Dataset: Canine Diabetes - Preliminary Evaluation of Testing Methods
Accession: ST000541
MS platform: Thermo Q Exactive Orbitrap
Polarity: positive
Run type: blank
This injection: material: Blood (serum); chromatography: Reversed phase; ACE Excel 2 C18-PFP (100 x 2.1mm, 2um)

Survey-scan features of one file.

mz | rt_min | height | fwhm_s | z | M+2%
82.0221 | 9.95 | 6.7e5 | 3 | - | -
91.5044 | 9.95 | 1.7e5 | 5 | - | -
83.5168 | 9.96 | 2.5e5 | 5 | - | -
293.0760 | 9.96 | 1.8e5 | 2 | 1 | -
77.9985 | 9.96 | 1.5e5 | 17 | - | -
295.1507 | 9.97 | 1.1e5 | 2 | - | -
222.1459 | 9.97 | 3.2e5 | 8 | - | -
102.0065 | 9.97 | 2.6e5 | 5 | - | -
92.5222 | 9.98 | 3.1e5 | 2 | - | -
200.1640 | 9.99 | 4.0e5 | 9 | - | -
131.0308 | 9.99 | 2.2e5 | 2 | - | -
361.1059 | 9.99 | 2.1e5 | 3 | - | -
193.0444 | 9.99 | 1.4e5 | 2 | - | -
102.0632 | 9.99 | 1.4e5 | 2 | - | -
223.0491 | 9.99 | 3.9e5 | 2 | 2 | -
346.0700 | 9.99 | 3.9e5 | 2 | - | -
343.1256 | 9.99 | 3.5e5 | 2 | 1 | -
79.0178 | 9.99 | 2.9e5 | 12 | - | -
366.0850 | 9.99 | 2.8e5 | 3 | - | -
402.1325 | 9.99 | 2.7e5 | 3 | 1 | -
357.5750 | 9.99 | 2.3e5 | 1 | 2 | -
413.6379 | 9.99 | 2.3e5 | 2 | 2 | -
152.5604 | 9.99 | 2.2e5 | 2 | 2 | -
385.6065 | 9.99 | 2.2e5 | 2 | 2 | -
132.5122 | 9.99 | 2.1e5 | 3 | - | -
169.1219 | 9.99 | 1.9e5 | 29 | - | -
160.5494 | 9.99 | 1.9e5 | 2 | - | -
277.0264 | 9.99 | 1.8e5 | 3 | 1 | 13
182.5437 | 9.99 | 1.8e5 | 2 | - | -
140.0358 | 9.99 | 1.6e5 | 2 | - | -
84.0575 | 9.99 | 1.2e5 | 3 | - | -
489.0799 | 9.99 | 1.0e5 | 2 | - | -
382.0566 | 9.99 | 9.5e4 | 2 | - | -
201.5701 | 10.00 | 4.1e5 | 3 | - | -
601.2059 | 10.00 | 3.5e5 | 2 | 1 | 8
607.2224 | 10.00 | 3.4e5 | 2 | 1 | -
164.0684 | 10.00 | 2.8e5 | 2 | 2 | -
305.0434 | 10.00 | 2.8e5 | 3 | 1 | -
377.0783 | 10.00 | 2.5e5 | 2 | 1 | 33
181.0438 | 10.00 | 2.4e5 | 2 | - | -
441.6695 | 10.00 | 2.3e5 | 1 | 2 | -
208.0596 | 10.00 | 2.1e5 | 2 | - | -
160.5303 | 10.00 | 1.9e5 | 3 | 2 | -
882.3318 | 10.00 | 1.8e5 | 2 | 1 | -
301.1059 | 10.00 | 1.5e5 | 2 | 2 | -
582.2323 | 10.00 | 1.3e5 | 1 | 2 | -
501.1533 | 10.00 | 1.3e5 | 2 | - | -
168.5353 | 10.00 | 1.1e5 | 1 | - | -
180.5454 | 10.00 | 1.1e5 | 3 | - | -
165.5498 | 10.00 | 1.0e5 | 3 | - | -
118.0650 | 10.00 | 1.0e5 | 2 | - | -
120.0558 | 10.00 | 9.7e4 | 6 | - | -
265.5560 | 10.00 | 9.6e4 | 1 | - | -
119.0490 | 10.00 | 6.7e5 | 2 | 1 | -
147.0438 | 10.00 | 6.1e5 | 2 | 1 | -
304.1146 | 10.00 | 5.1e5 | 2 | 1 | -
159.5302 | 10.00 | 5.1e5 | 3 | - | -
107.0485 | 10.00 | 3.4e5 | 2 | - | -
401.0999 | 10.00 | 1.4e5 | 2 | - | -
91.0536 | 10.00 | 1.3e5 | 2 | - | -
98.0964 | 10.00 | 1.2e5 | 2 | - | -
77.0381 | 10.00 | 1.0e5 | 2 | - | -
121.0645 | 10.00 | 9.2e4 | 2 | - | -
273.0749 | 10.00 | 6.3e5 | 2 | 2 | -
152.0458 | 10.00 | 3.1e5 | 3 | - | -
326.0963 | 10.00 | 2.5e5 | 2 | 1 | -
230.1747 | 10.01 | 4.3e5 | 2 | 1 | -
159.0318 | 10.01 | 1.2e5 | 3 | - | -
143.5552 | 10.01 | 1.2e5 | 3 | - | -
252.1564 | 10.01 | 3.0e5 | 2 | 1 | -
212.1639 | 10.01 | 2.0e5 | 2 | 1 | -
197.1533 | 10.01 | 9.9e4 | 7 | - | -
155.0222 | 10.01 | 9.2e4 | 3 | - | -
377.1849 | 10.01 | 2.3e5 | 2 | 1 | -
82.0221 | 10.02 | 4.9e5 | 3 | - | -
119.0893 | 10.02 | 9.1e4 | 78 | - | -
216.1952 | 10.03 | 1.9e5 | 2 | - | -
238.1771 | 10.03 | 1.5e5 | 2 | - | -
157.1220 | 10.03 | 1.4e5 | 6 | - | -
203.0810 | 10.03 | 3.9e5 | 2 | 1 | -
92.5222 | 10.03 | 3.3e5 | 1 | - | -
95.0438 | 10.03 | 3.2e5 | 4 | - | -
321.1439 | 10.03 | 2.1e5 | 2 | 1 | -
90.5067 | 10.04 | 4.0e5 | 5 | - | -
247.0706 | 10.04 | 3.3e5 | 2 | 1 | -
223.1686 | 10.04 | 2.6e5 | 4 | 1 | -
263.1610 | 10.04 | 2.6e5 | 3 | 1 | -
82.5371 | 10.04 | 3.1e5 | 6 | - | -
191.1037 | 10.04 | 1.2e5 | 11 | - | -
82.0221 | 10.05 | 6.1e5 | 2 | - | -
162.0757 | 10.05 | 1.7e5 | 2 | - | -
89.0080 | 10.05 | 1.3e5 | 3 | - | -
349.2573 | 10.05 | 1.9e5 | 2 | 1 | -
214.6189 | 10.05 | 1.6e5 | 2 | - | -
73.5316 | 10.05 | 1.4e5 | 2 | - | -
151.1114 | 10.06 | 1.5e5 | 23 | - | -
82.5371 | 10.06 | 3.3e5 | 2 | - | -
186.0183 | 10.06 | 1.6e5 | 83 | - | -
90.5067 | 10.07 | 4.4e5 | 1 | - | -
237.1091 | 10.07 | 2.0e5 | 2 | 1 | -
82.0220 | 10.07 | 6.3e5 | 1 | - | -
88.0756 | 10.07 | 2.6e5 | 19 | - | -
90.5067 | 10.08 | 4.6e5 | 2 | - | -
95.0437 | 10.08 | 2.5e5 | 1 | - | -
82.5371 | 10.08 | 3.3e5 | 3 | - | -
91.5044 | 10.08 | 2.3e5 | 4 | - | -
102.0063 | 10.08 | 3.2e5 | 3 | - | -
95.0438 | 10.09 | 2.9e5 | 1 | - | -
73.5316 | 10.09 | 1.6e5 | 3 | - | -
90.5067 | 10.10 | 4.5e5 | 2 | - | -
82.0221 | 10.12 | 6.4e5 | 4 | - | -
102.0064 | 10.12 | 3.2e5 | 4 | - | -
73.5316 | 10.12 | 1.7e5 | 2 | - | -
225.1112 | 10.12 | 1.0e5 | 2 | - | -
109.0416 | 10.12 | 2.5e5 | 84 | - | -
88.0756 | 10.12 | 2.5e5 | 2 | - | -
130.5087 | 10.13 | 1.1e5 | 27 | - | -
102.0609 | 10.13 | 3.3e5 | 7 | - | -
83.5168 | 10.13 | 2.5e5 | 9 | - | -
162.0756 | 10.13 | 1.2e5 | 2 | - | -
88.5089 | 10.13 | 1.2e5 | 13 | - | -
82.0191 | 10.14 | 1.3e5 | 8 | - | -
90.0085 | 10.14 | 9.8e4 | 5 | - | -
89.0080 | 10.14 | 1.6e5 | 1 | - | -
79.0178 | 10.15 | 2.4e5 | 4 | - | -
323.1454 | 10.15 | 1.4e5 | 2 | - | -
82.5371 | 10.15 | 3.3e5 | 3 | - | -
213.1456 | 10.16 | 5.8e5 | 3 | 1 | -
191.1636 | 10.16 | 4.1e5 | 2 | 1 | -
311.1455 | 10.16 | 1.7e5 | 2 | 1 | -
183.1376 | 10.16 | 1.1e5 | 9 | - | -
92.5223 | 10.16 | 4.0e5 | 38 | - | -
95.0438 | 10.16 | 3.0e5 | 6 | - | -
84.0637 | 10.16 | 2.9e5 | 9 | - | -
143.1063 | 10.17 | 1.7e5 | 16 | - | -
347.2293 | 10.17 | 1.3e5 | 2 | 1 | -
83.5168 | 10.18 | 2.6e5 | 2 | - | -
89.0080 | 10.18 | 1.4e5 | 3 | - | -
90.5067 | 10.18 | 4.7e5 | 1 | - | -
141.1272 | 10.18 | 1.1e5 | 6 | - | -
82.5371 | 10.19 | 3.5e5 | 8 | - | -
83.5168 | 10.19 | 2.1e5 | 1 | - | -
323.1454 | 10.20 | 1.3e5 | 5 | - | -
73.5316 | 10.20 | 1.8e5 | 4 | - | -
82.0221 | 10.21 | 6.9e5 | 6 | - | -
102.0066 | 10.21 | 3.1e5 | 8 | - | -
79.0177 | 10.21 | 2.3e5 | 3 | - | -
90.5067 | 10.22 | 4.8e5 | 2 | - | -
88.0756 | 10.22 | 2.7e5 | 13 | - | -
99.0138 | 10.22 | 2.2e5 | 33 | - | -
349.2574 | 10.23 | 1.8e5 | 2 | 1 | -
214.6189 | 10.23 | 9.9e4 | 2 | - | -
146.4992 | 10.23 | 9.7e4 | 37 | - | -
90.0085 | 10.23 | 9.5e4 | 17 | - | -
77.9985 | 10.23 | 1.3e5 | 3 | - | -
103.5316 | 10.23 | 1.2e5 | 55 | - | -
88.5088 | 10.23 | 9.8e4 | 2 | - | -
73.5316 | 10.24 | 1.5e5 | 1 | - | -
89.0080 | 10.25 | 1.5e5 | 4 | - | -
79.0177 | 10.26 | 2.2e5 | 1 | - | -
73.5316 | 10.26 | 1.5e5 | 2 | - | -
88.5089 | 10.27 | 1.3e5 | 1 | - | -
193.0441 | 10.29 | 1.4e5 | 1 | - | -
265.0811 | 10.29 | 1.2e5 | 2 | - | -
83.5168 | 10.30 | 2.0e5 | 1 | - | -
89.0080 | 10.30 | 1.6e5 | 4 | - | -
88.5089 | 10.30 | 1.0e5 | 5 | - | -
101.9249 | 10.30 | 1.2e5 | 2 | - | -
102.1412 | 10.31 | 1.4e5 | 2 | - | -
500.3782 | 10.31 | 2.2e5 | 5 | 1 | -
73.5316 | 10.31 | 1.6e5 | 2 | - | -
82.0220 | 10.32 | 5.9e5 | 1 | - | -
90.5067 | 10.32 | 5.4e5 | 2 | - | -
102.0063 | 10.32 | 3.1e5 | 6 | - | -
77.9985 | 10.32 | 1.5e5 | 10 | - | -
171.1375 | 10.33 | 1.3e5 | 6 | - | -
82.5371 | 10.34 | 3.6e5 | 3 | - | -
95.0438 | 10.34 | 2.4e5 | 2 | - | -
227.1273 | 10.34 | 1.1e5 | 2 | - | -
90.5067 | 10.36 | 5.5e5 | 3 | - | -
95.0438 | 10.36 | 2.8e5 | 2 | - | -
83.5168 | 10.36 | 2.4e5 | 2 | - | -
82.5371 | 10.36 | 3.1e5 | 1 | - | -
73.5316 | 10.37 | 1.6e5 | 3 | - | -
91.5044 | 10.37 | 2.5e5 | 17 | - | -
387.2729 | 10.37 | 1.7e5 | 2 | 1 | -
427.2656 | 10.37 | 1.5e5 | 2 | 1 | -
317.1484 | 10.37 | 9.7e4 | 2 | - | -
242.6322 | 10.37 | 9.4e4 | 2 | 2 | -
79.0178 | 10.38 | 2.3e5 | 3 | - | -
102.0607 | 10.38 | 3.1e5 | 26 | - | -
82.5371 | 10.38 | 2.8e5 | 1 | - | -
291.2158 | 10.38 | 2.0e5 | 4 | - | -
89.0080 | 10.39 | 1.5e5 | 4 | - | -
308.2421 | 10.39 | 1.4e5 | 4 | 1 | -
82.0221 | 10.39 | 6.2e5 | 9 | - | -
313.1975 | 10.39 | 2.1e5 | 4 | - | -
311.1456 | 10.39 | 1.5e5 | 6 | - | -
91.5044 | 10.39 | 2.2e5 | 1 | - | -
103.0365 | 10.41 | 2.5e5 | 84 | - | -
83.5168 | 10.42 | 2.3e5 | 1 | - | -
102.0067 | 10.42 | 3.0e5 | 1 | - | -
90.5067 | 10.42 | 5.9e5 | 3 | - | -
199.1323 | 10.42 | 1.4e5 | 2 | - | -
217.1429 | 10.43 | 1.6e5 | 2 | - | -
83.5168 | 10.43 | 2.2e5 | 3 | - | -
169.0749 | 10.43 | 2.0e5 | 2 | - | -
369.1875 | 10.43 | 9.2e4 | 4 | - | -
79.0178 | 10.44 | 2.1e5 | 3 | - | -
123.0801 | 10.44 | 1.6e5 | 6 | - | -
84.0637 | 10.45 | 3.0e5 | 14 | - | -
88.0756 | 10.45 | 2.8e5 | 5 | - | -
73.5316 | 10.45 | 1.6e5 | 2 | - | -
90.5067 | 10.45 | 5.8e5 | 2 | - | -
82.5371 | 10.45 | 3.0e5 | 4 | - | -
222.1185 | 10.45 | 1.5e5 | 2 | 2 | -
405.2835 | 10.46 | 6.3e5 | 2 | 1 | 4
242.6320 | 10.46 | 4.3e5 | 2 | 2 | -
387.2729 | 10.46 | 2.4e5 | 2 | - | -
422.3102 | 10.46 | 1.4e5 | 2 | 1 | -
95.0438 | 10.46 | 2.9e5 | 5 | - | -
88.0756 | 10.47 | 2.7e5 | 2 | - | -
79.0177 | 10.47 | 2.3e5 | 1 | - | -
82.0219 | 10.48 | 6.2e5 | 1 | - | -
90.5067 | 10.48 | 6.0e5 | 3 | - | -
95.0437 | 10.48 | 3.0e5 | 1 | - | -
102.0062 | 10.49 | 3.1e5 | 2 | - | -
79.0177 | 10.49 | 1.9e5 | 1 | - | -
73.5316 | 10.49 | 1.7e5 | 2 | - | -
155.1062 | 10.49 | 2.7e5 | 5 | - | -
167.5750 | 10.49 | 9.4e4 | 3 | - | -
79.0177 | 10.51 | 2.2e5 | 1 | - | -
73.5316 | 10.52 | 1.7e5 | 3 | - | -
90.5067 | 10.53 | 5.7e5 | 3 | - | -
82.5371 | 10.53 | 3.1e5 | 6 | - | -
83.5168 | 10.53 | 2.2e5 | 4 | - | -
182.5985 | 10.54 | 2.9e5 | 2 | 2 | -
89.0080 | 10.55 | 1.8e5 | 1 | - | -
83.5168 | 10.55 | 2.2e5 | 2 | - | -
102.0068 | 10.56 | 3.0e5 | 6 | - | -
82.5371 | 10.57 | 2.9e5 | 1 | - | -
73.5316 | 10.57 | 1.6e5 | 2 | - | -
82.0221 | 10.57 | 6.3e5 | 6 | - | -
405.2833 | 10.58 | 4.0e5 | 2 | 1 | -
242.6319 | 10.58 | 4.0e5 | 2 | 2 | -
387.2728 | 10.58 | 3.6e5 | 2 | 1 | -
422.3101 | 10.58 | 2.1e5 | 2 | 1 | -
222.1187 | 10.58 | 2.0e5 | 1 | 2 | -
213.1477 | 10.59 | 1.2e5 | 4 | - | -
230.1742 | 10.59 | 1.2e5 | 3 | - | -
323.1453 | 10.59 | 1.7e5 | 3 | 1 | -
281.0759 | 10.59 | 1.3e5 | 2 | - | -
83.5168 | 10.60 | 2.3e5 | 2 | - | -
235.1297 | 10.60 | 1.4e5 | 3 | 1 | -
73.5316 | 10.60 | 1.4e5 | 1 | - | -
90.5067 | 10.60 | 6.3e5 | 3 | - | -
89.0080 | 10.60 | 1.5e5 | 1 | - | -
82.0220 | 10.60 | 6.2e5 | 2 | - | -
209.1530 | 10.61 | 1.7e5 | 3 | - | -
124.5434 | 10.61 | 2.5e5 | 85 | - | -
82.5370 | 10.62 | 3.1e5 | 3 | - | -
70.0124 | 10.64 | 7.1e5 | 1 | - | -
79.0178 | 10.64 | 2.1e5 | 8 | - | -
155.1427 | 10.64 | 1.9e5 | 8 | - | -
601.1881 | 10.64 | 1.0e5 | 2 | 1 | -
73.5316 | 10.65 | 1.8e5 | 3 | - | -
82.5371 | 10.65 | 3.0e5 | 2 | - | -
83.5168 | 10.66 | 2.3e5 | 1 | - | -
89.0080 | 10.66 | 1.8e5 | 2 | - | -
180.5283 | 10.66 | 6.3e5 | 2 | 2 | -
82.0221 | 10.66 | 6.0e5 | 3 | - | -
199.1799 | 10.66 | 1.9e5 | 3 | - | -
201.0416 | 10.66 | 1.8e5 | 2 | - | -
359.1201 | 10.67 | 2.3e5 | 2 | 1 | -
337.1385 | 10.67 | 9.5e4 | 2 | - | -
82.5370 | 10.67 | 2.4e5 | 1 | - | -
214.1794 | 10.67 | 2.0e5 | 13 | - | -
102.0066 | 10.68 | 2.9e5 | 5 | - | -
89.0080 | 10.69 | 1.8e5 | 1 | - | -
73.5315 | 10.69 | 1.6e5 | 2 | - | -
210.1846 | 10.69 | 3.9e5 | 2 | - | -
236.1614 | 10.70 | 2.4e5 | 13 | - | -
92.5223 | 10.71 | 3.3e5 | 18 | - | -
232.1899 | 10.71 | 9.4e4 | 2 | - | -
95.0437 | 10.71 | 2.9e5 | 7 | - | -
83.5168 | 10.71 | 2.2e5 | 3 | - | -
82.5370 | 10.71 | 2.8e5 | 2 | - | -
339.1406 | 10.71 | 1.0e5 | 2 | - | -
82.0221 | 10.72 | 6.0e5 | 3 | - | -
558.4199 | 10.72 | 2.3e5 | 5 | 1 | -
83.5168 | 10.72 | 2.0e5 | 1 | - | -
73.5315 | 10.72 | 1.4e5 | 1 | - | -
91.5044 | 10.73 | 2.7e5 | 19 | - | -
194.1169 | 10.73 | 9.3e4 | 84 | - | -
79.0178 | 10.73 | 1.9e5 | 2 | - | -
82.5370 | 10.75 | 2.8e5 | 2 | - | -
82.0191 | 10.76 | 1.2e5 | 2 | - | -
82.5370 | 10.77 | 3.1e5 | 2 | - | -
79.0177 | 10.77 | 1.8e5 | 2 | - | -
99.0138 | 10.77 | 1.7e5 | 2 | - | -
83.5168 | 10.78 | 2.2e5 | 5 | - | -
73.5315 | 10.78 | 1.5e5 | 1 | - | -
102.0058 | 10.79 | 3.0e5 | 1 | - | -
327.1402 | 10.79 | 1.6e5 | 3 | - | -
95.0437 | 10.79 | 2.7e5 | 2 | - | -
82.0221 | 10.80 | 6.0e5 | 7 | - | -
91.5044 | 10.80 | 3.1e5 | 3 | - | -
79.0177 | 10.80 | 1.9e5 | 1 | - | -
99.0137 | 10.80 | 1.5e5 | 1 | - | -
89.0080 | 10.81 | 2.0e5 | 3 | - | -
73.5316 | 10.81 | 1.4e5 | 2 | - | -
102.0068 | 10.82 | 2.9e5 | 1 | - | -
82.5370 | 10.82 | 2.7e5 | 2 | - | -
88.0756 | 10.83 | 2.6e5 | 10 | - | -
73.5316 | 10.83 | 1.4e5 | 1 | - | -
193.9731 | 10.83 | 1.8e5 | 82 | - | -
99.0137 | 10.83 | 1.6e5 | 3 | - | -
89.0080 | 10.83 | 2.0e5 | 3 | - | -
73.5316 | 10.85 | 1.6e5 | 2 | - | -
102.0070 | 10.85 | 2.8e5 | 3 | - | -
179.5386 | 10.86 | 1.4e5 | 2 | - | -
79.0177 | 10.87 | 2.0e5 | 7 | - | -
134.5404 | 10.87 | 1.1e5 | 3 | - | -
317.1486 | 10.87 | 6.1e5 | 2 | 1 | -
261.0863 | 10.87 | 3.3e5 | 2 | 1 | -
147.5694 | 10.87 | 2.8e5 | 2 | - | -
199.1072 | 10.87 | 2.6e5 | 2 | - | -
311.1268 | 10.87 | 1.6e5 | 2 | - | -
106.0411 | 10.87 | 1.4e5 | 2 | - | -
215.5779 | 10.87 | 1.3e5 | 2 | - | -
296.0908 | 10.87 | 1.3e5 | 2 | - | -
276.1174 | 10.87 | 1.2e5 | 2 | - | -
255.0643 | 10.87 | 1.2e5 | 2 | - | -
136.0616 | 10.87 | 1.1e5 | 2 | - | -
112.0755 | 10.87 | 4.0e5 | 2 | 1 | -
84.0637 | 10.87 | 4.0e5 | 17 | - | -
148.5492 | 10.87 | 3.6e5 | 2 | - | -
86.0963 | 10.87 | 2.3e5 | 3 | - | -
352.1534 | 10.87 | 1.9e5 | 2 | 1 | -
157.5544 | 10.87 | 1.2e5 | 2 | - | -
89.0080 | 10.88 | 2.0e5 | 1 | - | -
127.0563 | 10.88 | 2.0e5 | 2 | - | -
467.0940 | 10.88 | 1.3e5 | 2 | 1 | -
202.2159 | 10.88 | 1.3e5 | 2 | - | -
339.1405 | 10.88 | 1.3e5 | 3 | - | -
82.5371 | 10.89 | 2.6e5 | 4 | - | -
99.0137 | 10.89 | 1.4e5 | 2 | - | -
82.0220 | 10.90 | 5.7e5 | 2 | - | -
261.1089 | 10.90 | 3.2e5 | 3 | 1 | -
95.0438 | 10.90 | 2.9e5 | 11 | - | -
89.0080 | 10.90 | 1.7e5 | 1 | - | -
73.5316 | 10.90 | 1.5e5 | 2 | - | -
73.5316 | 10.92 | 1.5e5 | 2 | - | -
82.5371 | 10.92 | 3.0e5 | 3 | - | -
91.5044 | 10.93 | 3.5e5 | 7 | - | -
90.0085 | 10.93 | 9.2e4 | 2 | - | -
102.0065 | 10.93 | 2.7e5 | 7 | - | -
139.1114 | 10.93 | 1.5e5 | 7 | - | -
313.2364 | 10.94 | 5.9e5 | 2 | 1 | -
235.1134 | 10.94 | 2.2e5 | 2 | 2 | -
410.2198 | 10.94 | 9.8e4 | 2 | - | -
348.2733 | 10.94 | 2.2e5 | 2 | 1 | -
163.1113 | 10.94 | 1.2e5 | 3 | - | -
185.1530 | 10.94 | 9.9e4 | 7 | - | -
234.1130 | 10.94 | 9.6e4 | 2 | - | -
213.6000 | 10.95 | 1.4e5 | 2 | - | -
88.0756 | 10.95 | 2.5e5 | 7 | - | -
82.0219 | 10.96 | 5.1e5 | 1 | - | -
89.0081 | 10.96 | 2.1e5 | 5 | - | -
79.0178 | 10.96 | 2.0e5 | 5 | - | -
99.0138 | 10.96 | 1.7e5 | 4 | - | -
371.2393 | 10.96 | 1.2e5 | 4 | - | -
366.2841 | 10.96 | 1.9e5 | 4 | - | -
83.5168 | 10.96 | 2.1e5 | 5 | - | -
279.0969 | 10.97 | 2.2e5 | 2 | 1 | -
335.1594 | 10.98 | 2.3e5 | 2 | 1 | -
73.5316 | 10.98 | 1.5e5 | 3 | - | -
82.0220 | 10.98 | 5.6e5 | 1 | - | -
83.5168 | 10.98 | 2.1e5 | 1 | - | -
231.1583 | 10.98 | 1.3e5 | 2 | - | -
176.0828 | 10.98 | 9.7e4 | 2 | - | -
91.5044 | 10.99 | 3.8e5 | 4 | - | -
213.1478 | 10.99 | 1.0e5 | 3 | - | -
253.1043 | 10.99 | 9.7e4 | 2 | - | -
387.2729 | 10.99 | 1.4e5 | 4 | 1 | -
327.1403 | 11.00 | 2.5e5 | 2 | 1 | -
92.5223 | 11.00 | 3.1e5 | 6 | - | -
73.5316 | 11.00 | 1.6e5 | 4 | - | -
79.0178 | 11.00 | 1.6e5 | 2 | - | -
89.0081 | 11.01 | 2.6e5 | 4 | - | -
70.0124 | 11.02 | 7.1e5 | 20 | - | -
95.0438 | 11.02 | 2.8e5 | 6 | - | -
82.5371 | 11.02 | 2.8e5 | 3 | - | -
155.1427 | 11.02 | 1.1e5 | 12 | - | -
239.1269 | 11.03 | 1.7e5 | 3 | - | -
261.1089 | 11.03 | 5.4e5 | 3 | 1 | -
83.5168 | 11.05 | 1.9e5 | 3 | - | -
163.0386 | 11.05 | 2.7e5 | 2 | 1 | -
82.5371 | 11.05 | 2.4e5 | 2 | - | -
195.0646 | 11.05 | 1.5e5 | 2 | - | -
